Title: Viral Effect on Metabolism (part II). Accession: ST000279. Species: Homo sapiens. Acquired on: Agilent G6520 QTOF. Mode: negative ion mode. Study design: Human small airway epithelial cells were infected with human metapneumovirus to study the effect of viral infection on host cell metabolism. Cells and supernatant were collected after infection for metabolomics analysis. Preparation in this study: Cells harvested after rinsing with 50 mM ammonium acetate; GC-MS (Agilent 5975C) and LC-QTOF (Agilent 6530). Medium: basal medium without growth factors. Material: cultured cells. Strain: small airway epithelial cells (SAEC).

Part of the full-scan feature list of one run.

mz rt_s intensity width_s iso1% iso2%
330.994 1233 1.1e3 24 - -
176.980 1234 1.2e3 45 - -
489.282 1235 1.6e3 33 - -
463.292 1235 1.5e3 35 43 -
419.275 1235 1.2e3 16 - -
204.913 1236 1.5e3 63 - -
359.199 1236 1.2e3 28 - -
477.330 1236 1.2e3 98 - -
274.054 1237 1.1e3 67 - -
198.957 1239 1.2e3 24 - -
123.034 1239 1.2e3 34 - -
274.051 1239 1.1e3 11 - -
359.201 1239 1.1e3 114 - -
463.284 1240 1.6e3 7 - -
448.268 1240 1.5e3 188 - -
312.988 1241 1.4e3 30 - -
167.025 1242 1.9e3 166 - -
270.880 1242 1.4e3 23 - -
192.069 1242 1.3e3 122 - -
338.987 1242 1.2e3 6 - -
253.216 1242 1.1e3 63 - -
275.107 1243 1.4e3 61 - -
241.217 1243 1.1e3 45 - -
419.268 1243 1.1e3 11 - -
450.315 1245 2.1e3 128 47 -
583.342 1245 1.5e3 104 - -
375.181 1245 1.2e3 49 - -
339.024 1245 1.1e3 10 - -
318.261 1246 3.0e3 162 - -
186.977 1246 2.1e3 35 - -
214.910 1246 1.1e3 13 - -
195.034 1247 1.1e3 61 - -
624.407 1247 1.1e3 29 - -
249.024 1249 2.8e3 27 - -
487.279 1249 1.1e3 69 - -
116.073 1250 1.2e3 27 - -
176.980 1250 1.2e3 32 - -
210.916 1251 2.8e3 39 - -
463.291 1252 1.7e3 32 - -
186.979 1252 1.7e3 13 - -
271.081 1252 1.2e3 54 - -
417.270 1252 1.1e3 79 - -
176.931 1253 2.0e3 48 - -
419.273 1254 1.2e3 24 - -
220.066 1255 1.1e3 60 - -
195.036 1256 1.1e3 6 - -
254.020 1256 1.1e3 9 - -
214.915 1257 1.5e3 22 - -
325.020 1258 1.9e3 62 - -
304.169 1258 1.4e3 87 - -
274.881 1258 1.3e3 40 - -
474.282 1261 1.2e3 36 - -
249.025 1266 3.1e3 45 - -
198.956 1266 1.5e3 59 - -
297.204 1266 1.3e3 20 - -
263.038 1267 1.6e3 52 - -
450.309 1268 1.6e3 8 - -
463.990 1269 1.6e3 15 24 -
356.993 1269 1.2e3 39 - -
559.937 1270 3.1e3 16 16 -
565.939 1270 1.9e3 14 - -
581.922 1270 1.6e3 19 25 -
325.021 1271 1.7e3 59 - -
255.024 1271 1.1e3 45 - -
418.253 1271 1.1e3 40 - -
214.912 1272 1.3e3 11 - -
271.082 1274 1.2e3 10 - -
391.250 1276 1.4e3 98 - -
294.887 1276 1.1e3 7 - -
365.228 1277 1.8e3 10 - -
449.287 1279 2.9e3 11 - -
475.300 1279 1.3e3 96 - -
188.937 1280 1.1e3 12 - -
288.910 1282 1.2e3 43 - -
271.082 1283 1.2e3 8 - -
255.026 1284 1.3e3 13 - -
215.037 1284 1.1e3 37 - -
489.279 1286 1.3e3 20 - -
301.234 1287 1.1e3 58 - -
271.079 1288 1.5e3 31 - -
132.936 1290 3.0e3 439 - -
423.280 1292 1.3e3 10 - -
263.039 1294 1.8e3 16 - -
288.912 1294 1.3e3 25 - -
330.994 1296 1.2e3 22 - -
204.913 1297 1.5e3 75 - -
255.023 1298 1.2e3 30 - -
176.980 1298 1.2e3 35 - -
463.287 1299 1.5e3 28 - -
365.231 1300 1.6e3 17 - -
609.351 1303 1.6e3 178 - -
241.218 1308 1.1e3 10 - -
345.013 1309 1.3e3 75 - -
418.249 1309 1.2e3 57 - -
297.201 1311 1.5e3 59 - -
489.281 1313 1.2e3 21 - -
259.921 1314 1.5e3 94 - -
176.981 1314 1.1e3 6 - -
419.275 1314 1.1e3 6 - -
167.023 1317 1.1e3 20 - -
253.072 1318 2.1e3 14 - -
255.021 1318 1.1e3 8 - -
260.918 1319 1.3e3 39 - -
288.909 1320 1.3e3 12 - -
475.302 1320 1.1e3 16 - -
249.025 1321 2.6e3 90 - -
176.977 1322 1.1e3 11 - -
288.913 1323 1.1e3 6 - -
214.911 1325 1.8e3 16 - -
271.083 1325 1.6e3 19 - -
294.891 1325 1.4e3 31 - -
461.291 1326 1.6e3 18 - -
255.024 1326 1.4e3 39 - -
370.869 1327 1.1e3 33 - -
271.079 1328 1.2e3 7 - -
356.994 1330 1.6e3 58 - -
132.997 1330 1.3e3 139 - -
195.032 1332 1.1e3 10 - -
198.954 1334 1.5e3 18 - -
286.918 1335 2.9e3 8 - -
116.998 1336 1.1e3 23 - -
312.986 1337 1.9e3 91 - -
166.975 1337 1.3e3 12 - -
297.201 1337 1.1e3 54 - -
122.968 1342 2.0e3 164 - -
582.370 1342 1.4e3 51 - -
205.053 1342 1.4e3 40 - -
254.905 1343 1.4e3 55 - -
398.863 1343 1.2e3 15 - -
168.965 1343 1.2e3 21 - -
414.871 1343 1.2e3 36 - -
259.920 1345 1.8e3 23 - -
475.301 1346 1.2e3 42 - -
463.287 1347 1.3e3 20 - -
263.038 1348 1.6e3 86 - -
271.082 1348 1.4e3 9 - -
259.923 1348 1.4e3 12 - -
275.105 1349 1.5e3 90 - -
583.342 1349 1.1e3 60 - -
380.905 1350 1.2e3 9 - -
188.939 1350 1.1e3 22 - -
330.998 1351 1.6e3 61 - -
288.909 1351 1.6e3 26 - -
198.953 1351 1.5e3 11 - -
195.034 1351 1.3e3 38 - -
167.025 1354 1.4e3 63 - -
450.311 1354 1.2e3 7 - -
215.036 1355 1.3e3 25 - -
196.903 1356 1.3e3 13 - -
297.027 1356 1.2e3 29 - -
197.035 1356 1.2e3 34 - -
582.367 1357 1.4e3 130 - -
391.247 1359 1.1e3 59 - -
132.997 1361 1.3e3 23 - -
463.285 1364 1.3e3 23 - -
255.026 1365 1.1e3 6 - -
288.909 1366 1.7e3 7 - -
254.905 1366 1.5e3 19 - -
255.022 1366 1.4e3 21 - -
271.029 1367 2.8e3 202 - -
112.985 1368 1.1e3 31 - -
196.997 1370 1.7e3 12 - -
176.979 1370 1.2e3 16 - -
253.070 1371 2.4e3 176 - -
116.998 1371 1.1e3 20 - -
254.958 1372 1.2e3 26 - -
195.938 1372 1.1e3 49 - -
325.026 1374 1.2e3 18 - -
365.237 1374 1.2e3 29 - -
473.274 1375 1.6e3 7 - -
132.998 1375 1.1e3 16 - -
351.094 1375 1.1e3 10 - -
196.904 1376 1.5e3 35 - -
609.350 1376 1.4e3 40 - -
288.916 1376 1.3e3 15 - -
270.934 1376 1.1e3 61 - -
196.908 1377 1.5e3 8 - -
94.981 1378 1.4e3 136 - -
259.922 1379 1.6e3 9 - -
337.233 1379 1.1e3 24 - -
198.955 1380 1.6e3 76 - -
195.034 1380 1.4e3 25 - -
534.808 1380 1.1e3 21 - -
365.231 1382 1.3e3 13 - -
463.292 1382 1.1e3 13 - -
204.913 1384 1.2e3 28 - -
439.877 1384 1.2e3 36 - -
176.980 1384 1.1e3 12 - -
271.079 1388 1.5e3 32 - -
312.901 1388 1.1e3 49 - -
114.926 1389 1.6e3 405 - -
134.972 1390 2.4e3 272 - -
318.888 1390 1.4e3 113 - -
534.804 1390 1.2e3 13 - -
116.998 1391 1.1e3 8 - -
260.919 1392 1.5e3 47 - -
191.020 1392 1.2e3 81 - -
448.267 1392 1.2e3 78 - -
330.999 1393 1.6e3 13 - -
192.903 1397 2.6e3 390 - -
254.905 1398 1.6e3 46 - -
505.988 1398 1.2e3 31 - -
599.377 1400 1.2e3 182 - -
176.978 1400 1.2e3 26 - -
263.038 1401 1.8e3 48 - -
325.023 1405 1.5e3 18 - -
286.048 1405 1.3e3 60 - -
254.956 1405 1.1e3 46 - -
414.872 1407 2.0e3 65 - -
439.874 1408 1.2e3 23 - -
216.919 1409 1.1e3 52 - -
609.351 1413 1.5e3 70 - -
297.028 1413 1.3e3 46 - -
325.020 1413 1.3e3 8 - -
249.025 1415 2.7e3 29 - -
168.964 1416 1.3e3 70 - -
288.912 1418 1.9e3 59 - -
211.064 1418 1.1e3 28 - -
204.913 1420 1.3e3 44 - -
249.026 1421 2.6e3 4 - -
205.054 1421 1.3e3 77 - -
475.301 1421 1.1e3 27 - -
178.983 1421 1.1e3 9 - -
196.935 1422 1.1e3 21 - -
176.930 1423 2.7e3 185 - -
196.994 1423 1.9e3 64 - -
286.050 1423 1.4e3 31 - -
196.904 1424 1.4e3 18 - -
380.902 1425 1.6e3 183 - -
286.045 1425 1.2e3 13 - -
448.986 1426 1.2e3 42 41 -
260.919 1427 1.6e3 101 - -
518.848 1429 1.8e3 242 - -
297.029 1429 1.5e3 12 - -
155.060 1431 1.3e3 13 - -
254.907 1432 1.5e3 35 - -
439.874 1433 1.3e3 113 - -
339.031 1433 1.1e3 8 - -
191.020 1434 1.2e3 77 - -
461.286 1435 1.2e3 22 - -
254.020 1436 1.2e3 9 - -
270.879 1438 1.9e3 8 - -
272.882 1438 1.2e3 49 - -
473.279 1439 1.7e3 45 - -
198.955 1439 1.5e3 23 - -
195.033 1439 1.5e3 47 - -
196.903 1439 1.5e3 11 - -
339.029 1439 1.3e3 19 - -
271.079 1440 1.5e3 21 - -
270.936 1440 1.2e3 37 - -
297.028 1441 1.3e3 58 - -
254.904 1442 1.5e3 17 - -
473.275 1442 1.2e3 8 - -
178.983 1442 1.1e3 87 - -
461.292 1444 1.2e3 11 - -
253.070 1446 2.8e3 68 - -
198.958 1446 1.5e3 10 - -
132.999 1446 1.2e3 8 - -
196.903 1447 1.6e3 30 - -
176.979 1447 1.4e3 23 - -
325.026 1447 1.3e3 12 - -
288.912 1449 2.1e3 13 - -
398.863 1449 2.0e3 125 - -
168.963 1449 1.5e3 8 - -
116.999 1449 1.2e3 10 - -
461.288 1449 1.2e3 13 - -
473.284 1450 1.4e3 7 - -
338.896 1451 3.4e3 275 - -
780.027 1451 1.2e3 359 - -
312.901 1452 1.4e3 97 - -
192.071 1452 1.1e3 9 - -
356.994 1453 2.6e3 267 - -
98.952 1453 2.2e3 158 - -
434.970 1453 1.7e3 130 33 -
473.845 1453 1.1e3 100 - -
271.078 1454 1.8e3 57 - -
286.048 1456 1.3e3 16 - -
440.871 1457 2.5e3 274 - -
276.221 1457 1.2e3 5 - -
476.840 1459 1.3e3 96 - -
435.285 1460 1.9e3 73 - -
325.020 1460 1.4e3 53 - -
211.065 1461 1.2e3 22 - -
261.127 1461 1.1e3 106 - -
195.034 1462 1.4e3 39 - -
198.957 1462 1.2e3 7 - -
330.997 1463 2.1e3 74 - -
609.357 1463 1.4e3 9 - -
270.881 1465 2.3e3 194 - -
318.888 1465 1.5e3 137 - -
176.979 1466 1.4e3 10 - -
254.023 1466 1.3e3 50 - -
391.247 1466 1.3e3 55 - -
339.029 1467 1.1e3 19 - -
475.841 1468 1.7e3 209 - -
395.867 1469 2.1e3 226 - -
390.962 1469 1.2e3 22 - -
255.023 1470 1.6e3 65 - -
461.289 1471 1.3e3 51 - -
609.349 1472 1.2e3 13 - -
441.871 1472 1.1e3 106 - -
254.905 1473 1.8e3 110 - -
263.039 1473 1.7e3 64 - -
475.300 1474 1.4e3 28 - -
254.020 1474 1.4e3 16 - -
205.053 1476 1.3e3 50 - -
198.955 1478 1.4e3 65 - -
578.815 1480 1.2e3 151 - -
116.998 1480 1.2e3 16 - -
534.807 1481 1.8e3 196 - -
311.901 1482 1.3e3 111 - -
254.024 1482 1.1e3 11 - -
249.024 1483 2.8e3 71 - -
608.379 1483 1.1e3 65 - -
284.267 1484 1.9e3 102 - -
414.873 1485 2.3e3 180 - -
325.024 1486 1.6e3 30 - -
180.997 1486 1.1e3 25 - -
263.041 1487 1.6e3 9 - -
216.920 1487 1.2e3 7 - -
259.921 1488 2.0e3 240 - -
397.864 1489 2.7e3 234 - -
435.280 1489 1.6e3 14 - -
450.314 1489 1.3e3 93 - -
215.036 1489 1.2e3 90 - -
448.265 1490 1.2e3 60 - -
167.025 1490 1.1e3 57 - -
351.092 1490 1.1e3 12 - -
196.993 1491 1.8e3 8 - -
176.980 1493 1.4e3 31 - -
434.970 1495 1.6e3 120 - -
473.279 1495 1.4e3 23 - -
358.879 1496 2.0e3 281 - -
325.024 1497 1.3e3 9 - -
196.932 1497 1.1e3 25 - -
297.027 1500 1.4e3 33 - -
255.026 1500 1.4e3 29 - -
254.022 1500 1.2e3 40 - -
325.022 1501 1.8e3 46 - -
337.237 1504 2.5e3 4 - -
1041.040 1504 2.4e3 5 - -
253.216 1504 2.2e3 8 - -
227.201 1504 2.1e3 38 - -
241.217 1504 1.8e3 18 - -
1062.017 1504 1.7e3 103 - -
473.276 1504 1.4e3 11 - -
419.249 1504 1.1e3 10 - -
691.974 1504 1.1e3 12 - -
191.020 1505 1.1e3 16 - -
456.831 1506 1.8e3 182 - -
196.906 1507 1.4e3 18 - -
304.170 1507 1.3e3 291 - -
215.037 1507 1.1e3 5 - -
352.857 1510 3.0e3 223 - -
132.997 1510 1.7e3 147 - -
116.999 1510 1.2e3 15 - -
207.199 1510 1.1e3 107 - -
345.013 1512 2.3e3 204 - -
288.912 1512 2.0e3 36 - -
255.023 1512 1.4e3 33 - -
196.995 1513 2.0e3 32 - -
168.964 1513 1.7e3 184 - -
263.040 1513 1.4e3 8 - -
473.840 1513 1.3e3 7 - -
312.898 1514 1.2e3 13 - -
288.908 1515 2.0e3 7 - -
412.824 1517 1.7e3 128 - -
297.031 1518 1.2e3 5 - -
432.264 1519 1.5e3 229 - -
311.898 1521 1.2e3 10 - -
330.996 1522 2.2e3 11 - -
263.037 1523 1.9e3 16 - -
337.238 1523 1.3e3 9 - -
430.834 1524 1.2e3 116 - -
448.985 1525 1.4e3 95 - -
248.972 1526 2.1e3 39 - -
196.995 1526 1.9e3 18 - -
260.919 1527 1.4e3 31 - -
196.904 1529 1.6e3 9 - -
271.079 1530 1.8e3 60 - -
195.034 1530 1.5e3 47 - -
287.044 1530 1.1e3 16 - -
192.070 1531 1.4e3 216 - -
398.863 1534 2.1e3 114 - -
297.029 1534 1.2e3 17 - -
254.021 1535 1.3e3 37 - -
263.039 1538 1.6e3 16 - -
461.287 1538 1.3e3 51 - -
176.978 1538 1.1e3 42 - -
270.882 1539 2.3e3 48 - -
132.998 1539 1.5e3 36 - -
176.930 1540 2.6e3 60 - -
116.999 1541 1.3e3 32 - -
227.201 1541 1.2e3 28 - -
254.024 1544 1.4e3 21 - -
198.957 1544 1.2e3 8 - -
253.067 1546 3.0e3 24 - -
196.904 1549 1.6e3 21 - -
249.025 1550 2.9e3 67 18 -
325.021 1551 1.9e3 30 - -
